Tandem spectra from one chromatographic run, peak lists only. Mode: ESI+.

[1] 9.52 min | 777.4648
data <- data.frame(mass_to_charge = c(121.101, 131.085, 133.099, 135.116, 145.101, 184.073, 195.141, 217.196, 253.145, 273.182, 275.198, 291.188, 307.223, 308.228, 347.223, 365.232, 503.335, 597.410),
  relInt = c(92, 116, 153, 146, 235, 145, 101, 101, 316, 234, 93, 158, 999, 288, 111, 232, 104, 214))

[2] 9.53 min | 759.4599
data <- data.frame(mass_to_charge = c(109.103, 121.103, 123.039, 127.034, 137.055, 151.111, 173.045, 184.073, 215.175, 253.145, 273.181, 275.197, 293.218, 307.223, 308.229, 545.413, 581.418, 647.494),
  relInt = c(113, 73, 66, 54, 59, 78, 140, 999, 58, 123, 96, 114, 68, 295, 57, 62, 110, 63))

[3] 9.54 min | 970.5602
data <- data.frame(mass_to_charge = c(659.370, 693.341, 713.335, 829.522, 830.516),
  relInt = c(555, 408, 934, 999, 534))

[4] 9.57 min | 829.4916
data <- data.frame(mass_to_charge = c(313.270, 333.207, 335.257, 336.265, 413.216, 507.408, 519.290, 520.296, 551.276, 552.297, 553.294, 566.561, 567.564, 705.438, 717.428, 731.444, 826.467, 827.494),
  relInt = c(135, 330, 137, 79, 75, 112, 999, 595, 472, 119, 81, 94, 75, 64, 69, 120, 66, 107))

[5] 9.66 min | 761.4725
data <- data.frame(mass_to_charge = c(93.069, 133.101, 137.097, 163.111, 184.073, 185.075, 219.175, 275.199, 307.226, 308.236, 321.206, 335.249, 349.239, 581.424, 582.432, 583.434, 647.485, 759.488),
  relInt = c(112, 67, 69, 72, 999, 90, 249, 239, 435, 86, 92, 107, 122, 202, 75, 65, 113, 66))

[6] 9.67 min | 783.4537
data <- data.frame(mass_to_charge = c(105.073, 145.105, 184.073, 185.079, 213.176, 231.182, 307.221, 313.273, 315.195, 491.261, 492.262, 505.228, 507.252, 519.291, 533.264, 534.281, 591.219, 781.504),
  relInt = c(44, 54, 999, 58, 41, 51, 60, 49, 62, 222, 72, 65, 146, 115, 75, 43, 40, 41))

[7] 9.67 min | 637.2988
data <- data.frame(mass_to_charge = c(179.152, 239.046, 295.103, 313.121, 337.022, 393.083, 469.118, 525.179, 526.190, 548.246, 551.267, 552.270, 553.280, 581.238, 582.249, 583.250, 607.247, 621.271),
  relInt = c(54, 85, 67, 46, 407, 466, 62, 457, 88, 54, 77, 303, 101, 999, 310, 102, 55, 88))

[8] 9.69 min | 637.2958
data <- data.frame(mass_to_charge = c(147.115, 189.161, 239.048, 295.106, 337.024, 338.028, 393.086, 394.091, 469.114, 470.126, 525.180, 526.182, 527.186, 552.274, 553.275, 581.241, 582.246, 583.244),
  relInt = c(107, 39, 66, 61, 559, 79, 498, 66, 133, 32, 481, 139, 38, 188, 51, 999, 388, 68))

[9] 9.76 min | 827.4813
data <- data.frame(mass_to_charge = c(123.113, 331.191, 519.299, 520.287, 549.266, 550.277, 551.290, 566.552, 567.571, 648.388, 825.461),
  relInt = c(263, 228, 958, 565, 422, 165, 188, 999, 245, 157, 204))

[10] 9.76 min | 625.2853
data <- data.frame(mass_to_charge = c(331.955, 393.971, 413.976, 415.972, 455.988, 475.994, 477.989, 531.241, 540.006, 541.010, 549.246, 558.016, 559.234, 591.259, 592.260, 622.030, 623.032, 623.286),
  relInt = c(19, 42, 24, 24, 32, 35, 54, 32, 146, 43, 25, 51, 31, 41, 19, 999, 336, 77))

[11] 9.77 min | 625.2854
data <- data.frame(mass_to_charge = c(331.956, 393.972, 413.975, 415.972, 455.987, 475.995, 477.990, 531.241, 540.006, 541.010, 549.247, 558.016, 559.234, 591.260, 592.260, 622.029, 623.032, 623.286),
  relInt = c(19, 38, 24, 26, 32, 32, 53, 40, 131, 40, 38, 50, 28, 52, 22, 999, 316, 84))

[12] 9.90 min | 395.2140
data <- data.frame(mass_to_charge = c(116.968, 116.983, 145.013, 148.962, 157.014, 170.993, 173.010, 174.990, 177.004, 178.999, 181.049, 185.010, 189.005, 191.000, 191.021, 199.025, 203.019, 331.173),
  relInt = c(190, 231, 261, 260, 172, 421, 402, 999, 306, 154, 160, 315, 584, 243, 203, 238, 239, 153))

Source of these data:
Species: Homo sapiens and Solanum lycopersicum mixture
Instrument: maXis
Material: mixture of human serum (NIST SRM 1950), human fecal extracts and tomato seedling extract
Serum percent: 25
Extract: 70/30 methanol/water, SPE Oasis HLB
Project: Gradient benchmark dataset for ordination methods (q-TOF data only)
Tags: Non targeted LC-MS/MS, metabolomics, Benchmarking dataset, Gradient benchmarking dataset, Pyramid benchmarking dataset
